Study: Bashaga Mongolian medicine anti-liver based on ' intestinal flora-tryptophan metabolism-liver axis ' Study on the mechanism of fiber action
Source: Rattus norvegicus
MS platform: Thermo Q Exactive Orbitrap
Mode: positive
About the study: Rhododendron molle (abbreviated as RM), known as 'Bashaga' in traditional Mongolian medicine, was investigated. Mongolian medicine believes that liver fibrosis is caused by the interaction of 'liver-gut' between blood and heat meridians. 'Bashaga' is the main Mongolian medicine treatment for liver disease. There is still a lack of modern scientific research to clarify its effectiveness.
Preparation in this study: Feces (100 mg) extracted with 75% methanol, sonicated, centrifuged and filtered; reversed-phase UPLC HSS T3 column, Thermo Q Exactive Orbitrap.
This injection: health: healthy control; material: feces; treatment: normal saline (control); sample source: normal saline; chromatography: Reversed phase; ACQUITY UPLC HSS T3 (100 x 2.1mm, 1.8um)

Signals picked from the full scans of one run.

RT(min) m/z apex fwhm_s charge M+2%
2.17 250.9851 3.0e5 14 - -
2.17 220.9413 2.3e5 8 - -
2.17 187.0029 2.3e5 6 - -
2.17 306.1300 2.1e5 15 - -
2.17 166.0866 1.9e5 12 - -
2.17 176.0709 1.9e5 14 - -
2.17 278.1352 1.8e5 8 - -
2.17 197.0924 1.7e5 8 - -
2.17 221.1288 1.7e5 10 - -
2.17 292.1505 1.6e5 10 - -
2.17 305.1539 1.3e5 19 - -
2.21 225.9912 2.0e6 10 - -
2.21 154.0614 8.5e5 12 - -
2.21 142.9671 8.2e5 72 - -
2.21 207.9807 7.6e5 10 - -
2.21 253.9861 5.6e5 8 - -
2.21 210.9643 3.2e5 8 - -
2.21 158.0563 2.5e5 8 - -
2.21 249.0067 2.4e5 15 - -
2.21 202.9515 2.3e5 19 - -
2.21 170.1178 1.7e5 17 - -
2.21 226.9752 1.6e5 25 - -
2.21 142.9914 1.6e5 44 - -
2.21 114.9719 1.6e5 49 - -
2.21 158.0927 1.6e5 8 - -
2.23 104.0534 1.5e6 10 - -
2.23 264.8732 1.3e6 8 - -
2.23 142.9593 1.3e6 53 - -
2.23 140.9619 1.0e6 51 - -
2.23 126.9723 8.9e5 57 - -
2.23 287.8890 8.8e5 12 - -
2.23 140.9516 8.7e5 74 - -
2.23 107.9510 8.4e5 44 - -
2.23 125.9645 7.7e5 19 - -
2.23 116.9724 7.1e5 10 - -
2.23 259.8946 6.6e5 8 - -
2.23 223.9887 6.5e5 57 - -
2.23 145.9547 6.4e5 53 - -
2.23 176.9596 6.2e5 19 - -
2.23 114.9646 5.8e5 51 - -
2.23 241.8841 5.8e5 12 - -
2.23 246.8625 5.6e5 17 - -
2.23 114.9675 5.2e5 19 - -
2.23 180.9900 4.7e5 19 - -
2.23 186.9812 4.6e5 15 - -
2.23 282.8838 4.4e5 8 - -
2.23 100.9323 4.2e5 53 - -
2.23 114.9567 3.9e5 15 - -
2.23 312.8843 3.9e5 8 - -
2.23 158.9491 3.8e5 19 - -
2.23 133.9271 3.0e5 44 - -
2.23 203.9956 2.9e5 23 - -
2.23 117.9601 2.9e5 15 - -
2.23 187.9644 2.8e5 33 - -
2.23 129.9793 2.7e5 36 - -
2.23 169.9776 2.5e5 15 - -
2.23 249.9834 2.4e5 10 - -
2.23 108.9588 2.3e5 42 - -
2.23 167.4630 2.2e5 10 - -
2.23 151.9377 2.2e5 47 - -
2.23 221.9626 2.2e5 42 - -
2.23 135.0283 2.1e5 15 - -
2.23 308.9001 2.1e5 38 - -
2.23 178.9600 1.7e5 10 - -
2.23 142.9559 1.6e5 10 - -
2.23 185.9850 1.6e5 10 - -
2.23 295.8711 1.3e5 10 - -
2.27 277.1397 1.6e6 12 1 -
2.27 150.0555 7.6e5 15 - -
2.27 125.0367 4.1e5 9 - -
2.27 168.1135 4.1e5 15 - -
2.27 158.0451 3.7e5 10 - -
2.27 134.0450 3.5e5 10 - -
2.27 176.0557 3.4e5 10 - -
2.27 139.9824 2.5e5 34 - -
2.27 156.9664 2.2e5 21 - -
2.27 102.0555 2.1e5 10 - -
2.27 109.0766 1.6e5 10 - -
2.31 121.0401 1.5e6 13 1 -
2.31 156.0852 4.6e5 15 - -
2.31 277.0007 3.4e5 9 - -
2.31 172.9567 2.7e5 15 - -
2.31 113.0602 2.1e5 25 - -
2.31 298.1037 1.7e5 15 - -
2.34 155.9748 2.0e6 13 - -
2.34 172.9775 8.8e5 17 - -
2.34 131.9301 7.3e5 51 - -
2.34 173.9851 4.6e5 9 - -
2.34 176.9722 4.4e5 42 - -
2.34 199.9756 3.1e5 17 - -
2.34 149.9612 2.4e5 9 - -
2.34 143.9972 2.0e5 9 - -
2.34 324.2171 1.9e5 10 - -
2.34 201.9765 1.9e5 7 - -
2.34 275.8891 1.7e5 9 - -
2.34 121.0289 1.7e5 42 - -
2.34 248.9012 1.5e5 10 - -
2.34 203.9592 1.3e5 9 - -
2.38 145.1338 7.8e5 11 - -
2.42 265.0009 4.0e5 6 - -
